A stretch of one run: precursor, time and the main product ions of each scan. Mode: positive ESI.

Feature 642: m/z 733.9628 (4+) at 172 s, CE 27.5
239.1498 -> I=0.040 | 243.1232 -> I=0.046 | 265.2524 -> I=0.050 | 283.1750 -> I=0.064 | 283.2630 -> I=0.095 | 307.2635 -> I=0.041 | 309.2791 -> I=1.000 | 310.2838 -> I=0.140 | 327.2008 -> I=0.068 | 1422.0593 -> I=0.050 | 2604.9343 -> I=0.058

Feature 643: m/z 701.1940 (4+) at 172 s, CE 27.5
239.1484 -> I=0.111 | 261.0498 -> I=0.089 | 283.2655 -> I=0.296 | 309.2797 -> I=1.000 | 310.2830 -> I=0.201 | 327.1982 -> I=0.103 | 466.1779 -> I=0.130 | 1011.6616 -> I=0.141 | 1448.0056 -> I=0.160 | 1793.9941 -> I=0.148 | 2088.1392 -> I=0.154

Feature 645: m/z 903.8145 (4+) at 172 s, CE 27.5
283.1748 -> I=0.084 | 309.2794 -> I=1.000 | 310.2832 -> I=0.175 | 327.1993 -> I=0.075 | 346.8229 -> I=0.071 | 371.2294 -> I=0.098 | 371.3069 -> I=0.081 | 602.1536 -> I=0.079 | 761.2671 -> I=0.086 | 872.7921 -> I=0.085 | 1079.9271 -> I=0.091 | 2421.4556 -> I=0.142 | 3153.3552 -> I=0.128 | 3338.9863 -> I=0.125

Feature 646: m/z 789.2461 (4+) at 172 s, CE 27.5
239.1490 -> I=0.041 | 283.1755 -> I=0.055 | 283.2635 -> I=0.055 | 309.2794 -> I=1.000 | 310.2849 -> I=0.135 | 327.2039 -> I=0.052 | 371.2291 -> I=0.049 | 419.2269 -> I=0.046

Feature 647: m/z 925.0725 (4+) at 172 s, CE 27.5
309.2797 -> I=1.000 | 310.2844 -> I=0.244 | 336.0464 -> I=0.080 | 353.7375 -> I=0.087 | 415.2498 -> I=0.113 | 419.1399 -> I=0.094 | 756.3079 -> I=0.100 | 2925.2903 -> I=0.168 | 3216.2986 -> I=0.174

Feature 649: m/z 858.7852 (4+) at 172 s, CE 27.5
238.5934 -> I=0.064 | 257.3676 -> I=0.060 | 283.1756 -> I=0.070 | 309.2792 -> I=1.000 | 310.2827 -> I=0.159 | 327.2010 -> I=0.096 | 419.2320 -> I=0.075 | 660.5231 -> I=0.083 | 1410.6622 -> I=0.118 | 1423.7559 -> I=0.100 | 1649.5942 -> I=0.105

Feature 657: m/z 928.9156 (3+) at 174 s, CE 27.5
239.1494 -> I=0.050 | 283.1769 -> I=0.062 | 309.2795 -> I=1.000 | 310.2834 -> I=0.157 | 327.2021 -> I=0.045 | 371.2297 -> I=0.047

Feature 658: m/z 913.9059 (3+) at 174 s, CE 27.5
221.1399 -> I=0.046 | 239.1492 -> I=0.053 | 283.1749 -> I=0.056 | 307.2637 -> I=0.104 | 309.2794 -> I=1.000 | 310.2827 -> I=0.157 | 327.2021 -> I=0.069 | 371.2262 -> I=0.046

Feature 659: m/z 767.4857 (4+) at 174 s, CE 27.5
221.1387 -> I=0.041 | 239.1504 -> I=0.046 | 243.1233 -> I=0.040 | 283.1756 -> I=0.073 | 283.2638 -> I=0.073 | 309.2794 -> I=1.000 | 310.2829 -> I=0.209 | 327.2022 -> I=0.066 | 371.2292 -> I=0.063

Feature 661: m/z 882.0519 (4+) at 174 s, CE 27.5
274.8603 -> I=0.096 | 283.1751 -> I=0.145 | 309.2794 -> I=1.000 | 310.2831 -> I=0.296 | 347.1737 -> I=0.088 | 434.5633 -> I=0.109

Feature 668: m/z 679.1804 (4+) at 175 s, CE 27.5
187.9347 -> I=0.134 | 222.8436 -> I=0.164 | 274.6297 -> I=0.137 | 283.2645 -> I=0.203 | 309.2789 -> I=1.000 | 310.2849 -> I=0.186 | 324.6546 -> I=0.169 | 462.9043 -> I=0.178 | 496.3419 -> I=0.267 | 541.2668 -> I=0.187 | 589.6698 -> I=0.182 | 753.3467 -> I=0.216 | 926.9351 -> I=0.187 | 1091.3702 -> I=0.183

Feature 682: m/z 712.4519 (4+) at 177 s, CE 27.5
195.1230 -> I=0.050 | 239.1502 -> I=0.077 | 243.1254 -> I=0.047 | 264.3811 -> I=0.044 | 283.1763 -> I=0.117 | 283.2633 -> I=0.141 | 307.2646 -> I=0.103 | 309.2795 -> I=1.000 | 310.2843 -> I=0.160 | 311.2877 -> I=0.053 | 327.2034 -> I=0.044 | 580.5509 -> I=0.046 | 803.5473 -> I=0.056 | 855.0628 -> I=0.055

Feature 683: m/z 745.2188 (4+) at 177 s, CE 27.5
239.1496 -> I=0.055 | 283.1762 -> I=0.046 | 283.2636 -> I=0.081 | 309.2795 -> I=1.000 | 310.2834 -> I=0.119 | 371.2273 -> I=0.041

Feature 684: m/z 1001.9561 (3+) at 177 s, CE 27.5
221.1393 -> I=0.053 | 239.1487 -> I=0.052 | 283.1763 -> I=0.077 | 307.2658 -> I=0.160 | 308.2677 -> I=0.044 | 309.2796 -> I=1.000 | 310.2835 -> I=0.141 | 331.1769 -> I=0.042 | 371.2292 -> I=0.057 | 496.3445 -> I=0.050 | 506.3637 -> I=0.125 | 579.3412 -> I=0.041 | 1918.5413 -> I=0.055

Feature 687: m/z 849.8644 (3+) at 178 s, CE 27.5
175.0968 -> I=0.043 | 177.1124 -> I=0.193 | 199.0972 -> I=0.055 | 221.1395 -> I=0.041 | 239.1502 -> I=0.057 | 283.1768 -> I=0.092 | 287.1497 -> I=0.042 | 309.2797 -> I=1.000 | 310.2835 -> I=0.175 | 327.2020 -> I=0.060 | 371.2298 -> I=0.050 | 415.2560 -> I=0.044 | 419.2262 -> I=0.041

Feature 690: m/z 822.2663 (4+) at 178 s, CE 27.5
283.1761 -> I=0.115 | 287.1524 -> I=0.042 | 309.2796 -> I=1.000 | 310.2840 -> I=0.210 | 327.2011 -> I=0.084 | 371.2297 -> I=0.059 | 419.2303 -> I=0.040 | 463.2561 -> I=0.046 | 786.5215 -> I=0.043 | 1458.6331 -> I=0.047 | 2551.4666 -> I=0.050

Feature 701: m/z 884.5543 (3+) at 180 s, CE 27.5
239.1496 -> I=0.047 | 283.1763 -> I=0.062 | 309.2795 -> I=1.000 | 310.2830 -> I=0.169 | 327.2014 -> I=0.059

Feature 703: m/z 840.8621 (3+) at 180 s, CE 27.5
177.1128 -> I=0.205 | 184.0734 -> I=0.054 | 239.1503 -> I=0.064 | 283.1764 -> I=0.071 | 287.1499 -> I=0.041 | 309.2794 -> I=1.000 | 310.2831 -> I=0.192 | 327.2025 -> I=0.075

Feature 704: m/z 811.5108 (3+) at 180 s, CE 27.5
177.1127 -> I=0.165 | 239.1501 -> I=0.061 | 283.1754 -> I=0.064 | 283.2631 -> I=0.070 | 309.2796 -> I=1.000 | 310.2835 -> I=0.156 | 327.2029 -> I=0.045

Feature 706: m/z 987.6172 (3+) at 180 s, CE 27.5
243.1223 -> I=0.040 | 283.1751 -> I=0.077 | 309.2796 -> I=1.000 | 310.2836 -> I=0.101 | 415.2564 -> I=0.059 | 2291.9136 -> I=0.046

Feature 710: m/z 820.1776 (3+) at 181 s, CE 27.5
175.0968 -> I=0.046 | 177.1130 -> I=0.202 | 199.0967 -> I=0.042 | 239.1489 -> I=0.068 | 283.1767 -> I=0.049 | 287.1502 -> I=0.047 | 309.2798 -> I=1.000 | 310.2827 -> I=0.061 | 371.2313 -> I=0.056 | 375.2058 -> I=0.053 | 463.2561 -> I=0.048

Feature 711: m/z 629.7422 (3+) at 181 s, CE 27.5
133.0858 -> I=1.000 | 192.5557 -> I=0.313 | 280.9776 -> I=0.474 | 283.3310 -> I=0.417 | 306.9778 -> I=0.441 | 307.2611 -> I=0.468 | 479.2325 -> I=0.463 | 553.6246 -> I=0.462 | 575.7531 -> I=0.460 | 1742.3843 -> I=0.591

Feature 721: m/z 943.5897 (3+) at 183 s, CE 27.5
239.1495 -> I=0.041 | 283.1759 -> I=0.047 | 309.2795 -> I=1.000 | 310.2823 -> I=0.144 | 327.2029 -> I=0.041 | 371.2296 -> I=0.046

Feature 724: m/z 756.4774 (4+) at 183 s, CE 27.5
239.1505 -> I=0.056 | 283.1771 -> I=0.061 | 309.2795 -> I=1.000 | 309.3148 -> I=0.049 | 310.2831 -> I=0.221 | 503.3140 -> I=0.041

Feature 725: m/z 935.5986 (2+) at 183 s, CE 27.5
133.0863 -> I=1.000 | 134.0887 -> I=0.089 | 177.1123 -> I=0.335 | 229.3183 -> I=0.094 | 232.5576 -> I=0.091 | 266.8423 -> I=0.090 | 283.2635 -> I=0.184 | 307.2636 -> I=0.771 | 308.2667 -> I=0.184 | 309.2802 -> I=0.442 | 326.5992 -> I=0.099 | 357.5518 -> I=0.110 | 418.8914 -> I=0.107 | 1217.1719 -> I=0.125

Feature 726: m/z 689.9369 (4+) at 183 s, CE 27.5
206.0841 -> I=0.086 | 309.2800 -> I=1.000 | 310.2819 -> I=0.207 | 352.0772 -> I=0.101 | 505.8608 -> I=0.135 | 710.2473 -> I=0.129

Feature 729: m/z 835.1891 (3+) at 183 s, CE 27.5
177.1126 -> I=0.158 | 283.1760 -> I=0.046 | 309.2796 -> I=1.000 | 310.2833 -> I=0.192 | 327.2022 -> I=0.072

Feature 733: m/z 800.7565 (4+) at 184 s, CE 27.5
221.1391 -> I=0.054 | 283.1757 -> I=0.074 | 309.2792 -> I=1.000 | 310.2834 -> I=0.242 | 371.2309 -> I=0.060 | 604.8630 -> I=0.057 | 606.0146 -> I=0.057 | 612.8770 -> I=0.055 | 1735.3660 -> I=0.067

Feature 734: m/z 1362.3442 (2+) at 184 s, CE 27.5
191.1067 -> I=0.105 | 309.2785 -> I=1.000 | 317.5081 -> I=0.144 | 419.9386 -> I=0.141

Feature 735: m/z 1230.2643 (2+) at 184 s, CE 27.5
304.7118 -> I=0.121 | 307.5587 -> I=0.113 | 309.2799 -> I=1.000 | 310.2826 -> I=0.157 | 315.3480 -> I=0.107 | 327.1987 -> I=0.119 | 328.1664 -> I=0.144 | 348.5950 -> I=0.134 | 446.0246 -> I=0.122 | 495.1976 -> I=0.127 | 926.5708 -> I=0.160 | 1016.2705 -> I=0.199 | 1017.9537 -> I=0.167 | 1278.2358 -> I=0.158

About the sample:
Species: Mus musculus
Acquired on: Thermo Q Exactive Orbitrap
Study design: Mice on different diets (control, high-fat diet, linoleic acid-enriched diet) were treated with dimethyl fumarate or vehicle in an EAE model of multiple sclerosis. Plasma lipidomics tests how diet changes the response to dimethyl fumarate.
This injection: treatment: dimethyl fumarate; material: blood plasma; medium: high-fat diet; chromatography: Reversed phase; Thermo Acclaim C30 (150 x 2.1mm,3um); diet: HFD
Project: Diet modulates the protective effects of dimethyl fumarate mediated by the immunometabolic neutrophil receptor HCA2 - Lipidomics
